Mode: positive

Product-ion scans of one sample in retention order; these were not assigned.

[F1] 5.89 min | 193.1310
mz:91.0537 ab:3 / mz:100.0754 ab:5 / mz:119.0484 ab:100 / mz:120.0520 ab:7.

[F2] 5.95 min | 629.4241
mz:91.0563 ab:3 / mz:133.0846 ab:5 / mz:147.1154 ab:4 / mz:165.0868 ab:3 / mz:219.1067 ab:3 / mz:243.1521 ab:3 / mz:307.2521 ab:4 / mz:308.2708 ab:4 / mz:337.1062 ab:3 / mz:435.2533 ab:3 / mz:453.3306 ab:3 / mz:463.0295 ab:3 / mz:554.3212 ab:3 / mz:626.3822 ab:18 / mz:626.8766 ab:7 / mz:627.0818 ab:3 / mz:627.3872 ab:18 / mz:629.4229 ab:100.

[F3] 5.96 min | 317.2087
mz:106.0842 ab:10 / mz:117.0363 ab:4 / mz:149.0950 ab:3 / mz:181.1605 ab:3 / mz:188.1125 ab:4 / mz:231.0633 ab:3 / mz:248.0805 ab:2 / mz:256.1752 ab:3 / mz:271.2042 ab:6 / mz:289.1246 ab:4 / mz:298.2831 ab:2 / mz:301.2191 ab:3 / mz:315.2046 ab:2 / mz:317.2094 ab:100.

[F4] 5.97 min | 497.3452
mz:87.0477 ab:3 / mz:133.1029 ab:3 / mz:147.0621 ab:3 / mz:163.1482 ab:3 / mz:184.0705 ab:15 / mz:239.1453 ab:3 / mz:275.1924 ab:3 / mz:305.1740 ab:3 / mz:305.2096 ab:4 / mz:307.2567 ab:6 / mz:415.1832 ab:5 / mz:421.3640 ab:4 / mz:451.2012 ab:4 / mz:479.3435 ab:3 / mz:494.3147 ab:7 / mz:495.2625 ab:3 / mz:495.3213 ab:5 / mz:497.3452 ab:100.

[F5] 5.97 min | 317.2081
mz:95.0849 ab:5 / mz:106.0848 ab:11 / mz:111.0811 ab:7 / mz:125.0928 ab:11 / mz:143.0815 ab:5 / mz:150.0605 ab:6 / mz:153.1240 ab:6 / mz:161.0238 ab:5 / mz:205.1617 ab:5 / mz:272.2012 ab:5 / mz:276.0893 ab:7 / mz:286.1069 ab:7 / mz:294.0940 ab:6 / mz:295.1649 ab:5 / mz:297.1301 ab:6 / mz:297.2382 ab:5 / mz:315.2366 ab:6 / mz:317.2097 ab:100.

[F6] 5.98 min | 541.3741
mz:89.0588 ab:5 / mz:133.0904 ab:6 / mz:135.0781 ab:4 / mz:157.0865 ab:4 / mz:213.1128 ab:4 / mz:227.1246 ab:5 / mz:279.2389 ab:5 / mz:325.2690 ab:4 / mz:371.2440 ab:5 / mz:399.3071 ab:4 / mz:465.3770 ab:6 / mz:525.4449 ab:3 / mz:527.3215 ab:4 / mz:538.3412 ab:29 / mz:538.8216 ab:4 / mz:539.2712 ab:4 / mz:539.3516 ab:21 / mz:541.3726 ab:100.

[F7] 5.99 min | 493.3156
mz:81.0690 ab:18 / mz:121.0933 ab:8 / mz:141.0948 ab:9 / mz:176.9926 ab:8 / mz:184.0705 ab:16 / mz:185.0725 ab:10 / mz:192.1364 ab:15 / mz:195.1192 ab:11 / mz:283.1937 ab:12 / mz:297.2384 ab:11 / mz:301.2114 ab:10 / mz:335.1901 ab:8 / mz:405.6732 ab:8 / mz:451.1663 ab:8 / mz:455.2910 ab:12 / mz:473.3766 ab:9 / mz:490.2959 ab:10 / mz:493.3098 ab:100.

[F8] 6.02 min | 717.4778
mz:111.0803 ab:4 / mz:133.0830 ab:5 / mz:199.1250 ab:4 / mz:227.1292 ab:4 / mz:335.2242 ab:4 / mz:337.2044 ab:7 / mz:412.2004 ab:4 / mz:601.4248 ab:9 / mz:619.4359 ab:15 / mz:620.4598 ab:4 / mz:679.4386 ab:3 / mz:695.3975 ab:3 / mz:713.4474 ab:3 / mz:714.4395 ab:14 / mz:715.3672 ab:7 / mz:715.4163 ab:10 / mz:715.4553 ab:9 / mz:717.4740 ab:100.

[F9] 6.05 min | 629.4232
mz:89.0580 ab:3 / mz:145.1009 ab:3 / mz:149.0968 ab:4 / mz:167.1048 ab:3 / mz:192.1373 ab:2 / mz:259.1501 ab:2 / mz:267.1789 ab:2 / mz:307.2664 ab:4 / mz:421.2181 ab:2 / mz:452.3225 ab:2 / mz:554.4341 ab:3 / mz:613.4053 ab:3 / mz:626.3358 ab:3 / mz:626.3995 ab:12 / mz:627.3186 ab:8 / mz:627.3901 ab:9 / mz:627.8783 ab:2 / mz:629.4250 ab:100.

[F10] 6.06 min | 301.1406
mz:109.0980 ab:8 / mz:121.0955 ab:4 / mz:123.0771 ab:6 / mz:133.1054 ab:4 / mz:161.0591 ab:7 / mz:161.1185 ab:5 / mz:192.1375 ab:6 / mz:207.1735 ab:6 / mz:211.1383 ab:6 / mz:221.2254 ab:7 / mz:239.1712 ab:4 / mz:263.1866 ab:5 / mz:266.2468 ab:7 / mz:268.1610 ab:4 / mz:268.2271 ab:5 / mz:281.2850 ab:5 / mz:297.0881 ab:5 / mz:301.1378 ab:100.

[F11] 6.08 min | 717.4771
mz:155.1039 ab:4 / mz:215.1469 ab:3 / mz:288.1874 ab:3 / mz:312.7964 ab:3 / mz:337.2052 ab:4 / mz:417.2643 ab:3 / mz:443.3261 ab:3 / mz:601.4273 ab:7 / mz:619.4357 ab:16 / mz:619.4992 ab:3 / mz:620.4466 ab:4 / mz:622.4604 ab:3 / mz:702.2371 ab:3 / mz:714.9214 ab:4 / mz:715.3619 ab:4 / mz:715.4255 ab:7 / mz:715.4643 ab:9 / mz:717.4741 ab:100.

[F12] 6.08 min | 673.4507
mz:133.0839 ab:3 / mz:137.0946 ab:2 / mz:167.1099 ab:2 / mz:171.1172 ab:2 / mz:231.1220 ab:2 / mz:307.2642 ab:4 / mz:453.2011 ab:2 / mz:557.4104 ab:2 / mz:575.4074 ab:8 / mz:576.4125 ab:2 / mz:617.4155 ab:2 / mz:670.4205 ab:2 / mz:671.3279 ab:4 / mz:671.3783 ab:3 / mz:671.4149 ab:3 / mz:671.4402 ab:4 / mz:671.9006 ab:2 / mz:673.4492 ab:100.
